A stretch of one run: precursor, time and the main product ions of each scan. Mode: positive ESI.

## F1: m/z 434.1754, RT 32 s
high: [159.0613 169.0937]
mid: [127.0859 148.0804 183.1097 184.1208 200.7861 219.0182 235.0473 240.1541 250.9352 253.1231 257.1913 275.0720 289.1703 291.1856 313.0417 323.1543 377.1592 388.1906 419.1497 427.8560]

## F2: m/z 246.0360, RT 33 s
high: [246.0396]
mid: [186.1136]
low: [84.0405 85.0282 131.0558 135.0370 140.0798 153.0936 159.0822 172.9561 184.0270 187.0990 188.9759 189.0567 191.1327 202.0384 202.1092 203.0622 203.9994 227.1132 228.0679 244.1138]

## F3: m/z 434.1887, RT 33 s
high: [434.1894]
low: [127.0848 131.1152 153.1051 169.0958 216.1202 227.1620 235.1395 239.1954 264.9607 280.0177 281.1669 289.1667 310.0307 321.0161 374.1696 389.1924 398.4817 408.9358 416.1743 417.2040 431.2458]

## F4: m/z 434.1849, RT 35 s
high: [434.1894]
low: [127.0835 159.0596 169.0999 193.0426 201.0709 202.9895 215.0882 240.1633 257.2020 267.1862 269.1161 299.0380 304.1134 323.1714 367.1127 387.4547 405.8407 416.0029 416.2048 417.1544 427.9753]

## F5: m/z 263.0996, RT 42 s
high: [263.0971]
low: [115.0194 116.0660 143.9487 173.0275 175.0848 177.0188 216.9932 228.0108 232.0745 256.8910 261.1615]

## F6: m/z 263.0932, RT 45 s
high: [263.0938]
low: [133.0714 145.0787 147.0801 148.0730 150.9937 158.0753 160.0588 178.0166 190.0598 191.0529 194.9538 199.1045 200.1005 203.8644 209.0935 219.0616 220.1098 221.0189 227.0863 232.0607 251.9176]

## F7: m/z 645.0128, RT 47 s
high: [485.0052 645.0193]
mid: [212.0323 224.9369 244.8822 266.9160 274.9455 307.9995 383.1092 421.0541 432.7765 457.9816 499.8679 502.9925 530.9585 544.8654 551.1239 565.0561 605.9857 622.0482 625.2476]

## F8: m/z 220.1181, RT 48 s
high: [220.1200]
mid: [90.0545 132.1002 202.1109]
low: [86.0951 87.1015 91.0500 98.0253 121.0094 143.0731 143.0882 146.9960 160.0937 161.1005 169.0454 171.1081 173.0713 174.1077 176.1188 184.0946 211.0070 216.9507]

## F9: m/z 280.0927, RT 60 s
high: [251.0938 280.0923]
mid: [109.0974 113.0993 123.0773 136.0726 149.0238 152.0240 165.0529 195.0362 205.0974 207.0541 211.0685 220.0821 222.0070 227.0940 233.0848 246.0600 251.0439 252.0987 262.8818 267.8338]

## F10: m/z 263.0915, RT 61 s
high: [147.0790 222.0699 232.0742]
mid: [81.0434 115.0194 134.0677 146.0714 148.0763 149.0143 149.0828 171.0142 173.0834 191.0521 193.0480 196.9610 199.0993 220.0570 221.0106 233.0782 245.0827 246.0876 260.8822]

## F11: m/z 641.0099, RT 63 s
high: [229.0061 296.9307 507.9151 518.0013 524.0035 577.8673 582.0146 602.0212]
mid: [245.0852 307.9262 373.9581 393.9746 431.0927 457.9843 509.9757 520.9946 526.9408 566.6992 571.0107 594.8304 599.9657 622.0357]

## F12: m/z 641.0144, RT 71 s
high: [277.1046 370.3622 393.9729 582.0178 602.0342 611.5791]
mid: [172.9991 302.7642 326.8424 340.9547 348.7759 371.9488 386.1099 387.9278 456.8648 477.9975 518.0042 538.0057 542.0251 547.8636 572.8638 592.6096]

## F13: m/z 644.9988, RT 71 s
high: [90.9759 249.0511 331.2203 426.2218 430.0850 439.4005 473.9192 491.9784 536.0173 563.0097 573.2156 595.5516 625.3221 642.5012]
mid: [353.9899 356.9080 375.9403 448.8997 499.8395 501.9807 506.9312 569.0270]

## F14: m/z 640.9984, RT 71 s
high: [602.0188]
mid: [198.8848 219.0110 221.9946 254.9298 265.9486 285.9670 289.9392 382.8477 400.8599 412.0180 421.1607 427.1066 455.9891 478.0403 488.7332 513.9073 528.5620 542.0152 557.2296 585.1923 603.0101]

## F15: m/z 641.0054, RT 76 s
high: [641.0014]
mid: [90.9780 226.9749 418.9813 457.9332 471.0144 478.9552 502.9141 549.2026 557.2278 563.0114 563.7864 598.0420 600.0218 602.0258 602.9965 603.0388 634.8467]
low: [402.9835]

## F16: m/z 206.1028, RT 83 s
high: [188.0713]
mid: [146.0605]
low: [117.0676 119.9510 129.0313 130.0643 136.0392 144.0459 144.0778 145.9261 147.0638 159.0950 164.9935 170.0568 189.0742 190.0723]

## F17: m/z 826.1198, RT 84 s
high: [622.0292]
mid: [188.0681 205.0957 540.0022 623.0316]
low: [206.1011 232.9200 248.9838 303.8957 351.9678 362.0141 371.0880 393.9704 413.9797 425.8872 434.9793 460.8210 540.9971 558.0209 664.9081 677.0136 692.9228]

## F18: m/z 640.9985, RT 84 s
high: [602.0176 641.0046]
mid: [186.9670 229.9716 331.9579 332.9482 398.8282 466.4211 493.1697 527.1741 561.9554 576.8911 578.0016 599.9580 622.0185]
low: [206.9632 518.0049 530.8852]

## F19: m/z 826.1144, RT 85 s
high: [622.0236]
mid: [188.0699 205.0922 623.0358]
low: [188.9476 193.0651 316.9435 327.8958 352.9294 359.0169 373.3766 393.9769 394.8620 416.9620 463.0796 480.9445 506.1906 521.1455 540.0171 606.6219 733.2484 768.0117]

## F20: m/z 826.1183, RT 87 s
high: [622.0251]
mid: [188.0715 205.0970]
low: [189.0752 255.0645 265.9411 267.9391 329.9626 330.9472 333.1539 333.9420 413.9842 445.4489 478.9370 540.0085 560.9747 621.9617 623.0357 709.4120 777.0930 789.2065 802.8434]

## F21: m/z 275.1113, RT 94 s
high: [275.1091]
low: [116.0693 129.0901 175.0295 185.1093 228.9741 239.1057 246.9948 259.0904 259.1138]

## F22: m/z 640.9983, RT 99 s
high: [364.7899 379.0428 386.0063 641.0013]
mid: [133.0499 138.1350 238.8741 318.9386 325.3418 349.9512 351.9725 353.3040 494.9413 571.6981 583.0309 602.7389]

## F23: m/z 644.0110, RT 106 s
high: [644.0114]
low: [139.0558 248.9162 263.9508 306.8701 311.0057 353.9846 373.9730 393.9679 433.2610 479.1733 483.1207 505.1045 540.0081 568.7864 585.0595 597.9707 600.0941 602.0386 623.4242 623.7688 641.0017]

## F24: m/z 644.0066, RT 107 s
high: [644.0126]
mid: [640.9966]
low: [104.0509 165.9463 211.9664 247.9286 290.9883 303.8732 329.9578 339.0096 367.8424 393.9721 402.0443 407.0911 409.0869 423.0031 546.8633 563.1459 571.0084 602.0306 627.7256 639.9616]

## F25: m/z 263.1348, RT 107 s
high: [261.1310]
mid: [263.1342]
low: [142.9390 195.0904 204.8818 208.9200 229.1579 251.1057 258.8979]

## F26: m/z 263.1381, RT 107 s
high: [261.1304]
low: [81.0660 132.0758 162.0910 241.0014]

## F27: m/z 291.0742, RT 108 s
high: [289.0858]
low: [129.0574 129.9699 149.0116 149.0575 151.0224 162.9990 163.0290 177.0461 190.0375 195.0575 219.0150 220.1076 221.0768 223.0127 230.8835 231.0631 231.0892 237.0476 248.0796 265.0893 266.9580]

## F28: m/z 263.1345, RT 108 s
high: [261.1317]
mid: [263.1363]
low: [187.9949 216.0673 217.0983 239.9449 240.0761 260.9839]

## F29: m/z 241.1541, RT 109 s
high: [89.0583 90.0614 133.0854 239.1497]
mid: [134.0887 135.0884 152.0924 167.0446 195.1223 241.1554]
low: [123.0921 164.1511 176.0092 178.1145 196.1259]

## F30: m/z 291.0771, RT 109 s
high: [289.0892]
low: [115.0067 143.1061 144.1232 152.0325 159.0075 159.0277 163.0266 180.1328 195.0543 196.0547 201.0831 202.0848 221.0773 225.9411 227.2018 231.0840 232.0731 239.0742 249.0373 262.0495 277.0229]

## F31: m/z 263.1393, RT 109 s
high: [261.1312]
mid: [263.1381]
low: [86.0802 119.0769 129.0703 148.1068 150.0600 167.0286 177.0456 217.1269 218.0434 232.0781]

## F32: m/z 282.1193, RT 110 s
high: [123.0782 124.0866]
mid: [110.0689]
low: [103.0370 117.0710 121.0994 133.0865 147.0621 164.0481 183.1087 212.1380 220.8783 221.0941 226.9443 234.1324 237.0017 239.1542 255.0067 260.0273 263.2186 263.2441 280.1411]

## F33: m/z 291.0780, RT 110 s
high: [289.0883]
low: [87.0447 121.0095 124.0867 151.0296 151.0976 156.0780 158.9963 163.0279 166.0349 177.0419 178.9925 201.0773 202.1218 221.0749 228.9104 229.0972 231.0849 236.9709 262.0002 265.0010 289.1602]

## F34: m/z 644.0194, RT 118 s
high: [644.0142]
mid: [641.0098]
low: [79.0213 227.0732 272.1324 277.0812 358.0396 386.9940 393.9713 403.0523 430.9631 433.9099 461.9254 489.9432 497.0341 556.0924 562.0001 594.1390 602.0272 603.0093 640.2069 642.0063]

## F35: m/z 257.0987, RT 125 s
high: [257.0987]
low: [89.0577 127.0347 148.0285 154.9998 157.0968 173.0946 183.0908 185.1038 196.0850 202.0385 205.8922 211.1123 213.0114 213.9117 215.9268 227.9687 233.0198 238.1440 239.0664 239.1506 246.9059]

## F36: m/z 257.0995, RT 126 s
high: [257.0991]
low: [89.0584 109.9911 117.1075 121.0465 140.0662 153.0232 158.9328 185.9280 197.0740 203.0364 208.0637 213.1280 237.1044 238.0597 247.0752 250.9394]

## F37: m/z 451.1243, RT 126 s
high: [451.1222]
mid: [371.1640]
low: [195.0621 203.0850 209.0914 223.0742 269.1196 270.9111 311.0829 324.0387 325.1335 331.1662 332.1682 349.1075 359.0903 359.8324 400.8013 410.9684 433.1662 434.1822 449.1038 449.1479]

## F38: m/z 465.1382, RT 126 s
high: [465.1402]
low: [81.0688 84.0449 182.1193 193.0451 240.0882 243.1205 261.0596 270.0828 283.1080 283.1714 285.0679 305.1521 322.0177 334.2565 339.9447 372.1884 381.7793 385.1432 385.1616 439.0850 445.1467]

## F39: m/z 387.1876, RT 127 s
high: [387.1844]
mid: [297.1578]
low: [93.0709 149.0495 149.1416 180.0625 192.0789 206.0947 242.9446 254.0185 257.0760 259.1281 279.1404 284.1160 318.8298 326.9410 329.0750 343.0494 365.6970 369.1875 370.8431 372.0037]

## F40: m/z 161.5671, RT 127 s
high: [139.0518 148.0588]
mid: [113.0346 126.0423 135.0482]
low: [97.9889 127.0480 134.0429 140.0459]

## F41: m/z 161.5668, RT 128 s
high: [139.0519]
mid: [119.0007 126.0446 135.0503 148.0568]
low: [113.0350 117.0348 145.0123 149.0568]

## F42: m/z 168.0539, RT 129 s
high: [168.0535]
mid: [139.0517]
low: [84.9582 89.0620 102.9716 114.9694 117.0438 126.0467 132.9805 133.0178 136.0492 146.0396 147.0365 149.0337 150.0275 150.9701 151.0283 151.0916 155.0471]

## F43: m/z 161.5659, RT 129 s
high: [126.0429 139.0518 148.0574]
mid: [113.0370 135.0494 135.8805 145.0170]
low: [83.0185 117.0361 121.9695 142.9976 151.0718 156.9962]

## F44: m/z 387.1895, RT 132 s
high: [387.1884]
mid: [297.1552]
low: [110.0732 133.0854 156.0745 226.1083 229.1562 247.0855 259.1273 268.1499 280.1292 282.0145 283.2794 292.1493 297.1265 319.1491 340.2068 342.2377 343.1059 347.0868 353.1774 385.4720]

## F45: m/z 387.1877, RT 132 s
high: [387.1866]
mid: [297.1526]
low: [89.0591 110.0700 115.0376 120.0767 146.0920 152.0779 162.0661 176.0575 211.1118 215.0768 247.9362 279.1437 293.0754 298.1588 339.1320 342.9476 349.0924 353.1842 367.0763 370.1423]

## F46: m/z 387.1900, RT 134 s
high: [387.1873]
mid: [297.1565]
low: [132.0506 152.1102 160.0996 164.0614 164.0846 190.0114 192.0118 235.2526 237.1295 246.9447 264.0348 272.0902 303.0771 340.2292 340.8901 343.1062 353.1854 354.1923 385.2248 385.3014]

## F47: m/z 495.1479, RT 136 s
high: [495.1499]
low: [119.0147 125.0259 141.0534 173.1769 192.0704 209.1080 221.0777 239.0905 297.1086 305.9967 349.1695 375.1971 390.9475 416.1551 416.2794 418.9318 420.4590 477.2057 493.0933 493.1346 493.1839]

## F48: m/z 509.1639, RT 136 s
high: [509.1637]
low: [87.0457 89.0603 109.0644 151.0309 178.1013 195.0602 239.0810 247.1517 251.0282 283.0494 283.1091 304.9897 314.0599 327.1868 331.1680 333.1137 333.2018 348.2686 349.1839 390.6680 396.2974]

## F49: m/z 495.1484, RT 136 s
high: [495.1476]
low: [142.9388 150.0128 168.0805 176.1541 199.1419 207.0512 219.0881 239.0813 250.0919 265.1084 268.0974 287.1343 287.1940 375.2013 377.2029 415.1866 457.1716 458.5584 484.0209 493.1593 493.2046]

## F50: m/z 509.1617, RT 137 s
high: [509.1651]
low: [86.0091 138.0575 188.0532 197.0890 204.0765 225.0966 239.0871 259.0678 263.1218 308.1607 329.0981 336.4089 339.0395 349.1844 350.1989 363.1210 379.0611 429.1752 433.1400 446.2152 495.2299]

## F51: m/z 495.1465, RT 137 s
high: [495.1467]
low: [127.0783 195.0520 211.0923 225.9309 231.0156 265.1066 268.8826 283.1189 284.1465 284.2672 290.1456 327.0598 347.1616 375.2022 397.7798 415.2000 441.2332 456.9056 467.7500 484.1194 493.1835]

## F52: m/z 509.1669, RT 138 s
high: [509.1624]
mid: [489.1827]
low: [145.0306 156.0757 158.9242 179.0400 204.1387 213.1089 265.1021 271.1813 324.9971 327.2212 334.9241 337.0633 372.1057 392.8776 429.1586 430.9760 472.5288 492.1611 506.0943 507.3169]

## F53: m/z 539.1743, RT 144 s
high: [539.1742]
low: [198.0966 200.0928 211.0376 228.9578 241.0750 251.0901 327.1375 360.0597 375.1978 380.1247 419.2260 420.2334 439.2382 459.1279 460.2988 489.0659 503.2906 519.7025 523.2543 524.1531 537.1941]

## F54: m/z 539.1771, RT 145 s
high: [539.1729]
low: [132.0470 149.0688 169.9611 181.1087 182.0784 202.1057 206.9992 231.1941 245.1009 278.1075 284.1120 349.3088 377.1477 383.1970 384.2084 389.9063 394.0541 419.2322 420.2238 433.1575 522.7825]

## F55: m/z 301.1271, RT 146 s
high: [301.1249]
low: [95.0861 98.9729 107.0491 134.9178 152.9622 158.9953 168.0630 194.0647 197.1323 225.0623 225.1576 231.0849 250.9333 252.0062 254.0893 273.2343 278.0279 279.0181 282.1732 283.1679 286.9513]

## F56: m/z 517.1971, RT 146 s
high: [437.2371]
mid: [438.2340 515.2260]
low: [129.0593 153.0491 159.0544 159.1122 177.9247 183.0783 199.0834 261.1843 277.0081 319.0528 371.2032 382.1319 406.9947 408.9928 414.1756 439.2483 474.3104 490.7404 515.0930]

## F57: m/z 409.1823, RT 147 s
high: [407.1886 409.1826]
low: [363.1649]

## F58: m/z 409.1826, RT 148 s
high: [407.1896 409.1830]
low: [275.1173 299.1383 349.1784 365.1572]

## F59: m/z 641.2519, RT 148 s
high: [371.2268]
mid: [89.0592 133.0855 156.0107 271.0319 372.2314]
low: [134.0919 177.1115 221.1386 273.0354 283.1771 373.2329]

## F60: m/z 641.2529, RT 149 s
high: [371.2269]
mid: [89.0589 133.0851 156.0115 271.0316 372.2289]
low: [177.1109 221.1359 283.1765 373.2344]

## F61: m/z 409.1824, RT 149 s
high: [407.1892]
mid: [409.1842]
low: [349.1824]

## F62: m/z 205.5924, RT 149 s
high: [161.0647 183.0775]
mid: [126.0435 139.0505 145.0169 163.0298 181.0406]
low: [92.0502 100.9861 113.0367 117.0386 135.0468 138.0457 160.0559 163.0626 165.9910 174.0731 179.0267 183.0178 183.0354 184.0806 189.0415]

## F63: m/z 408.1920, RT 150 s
high: [349.1823 408.1916]
low: [350.1886]

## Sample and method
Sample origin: Homo sapiens
Instrument: maXis impact HD
This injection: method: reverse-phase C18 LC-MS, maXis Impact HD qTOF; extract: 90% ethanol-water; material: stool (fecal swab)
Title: American Gut Phase 1 - Metabolomics
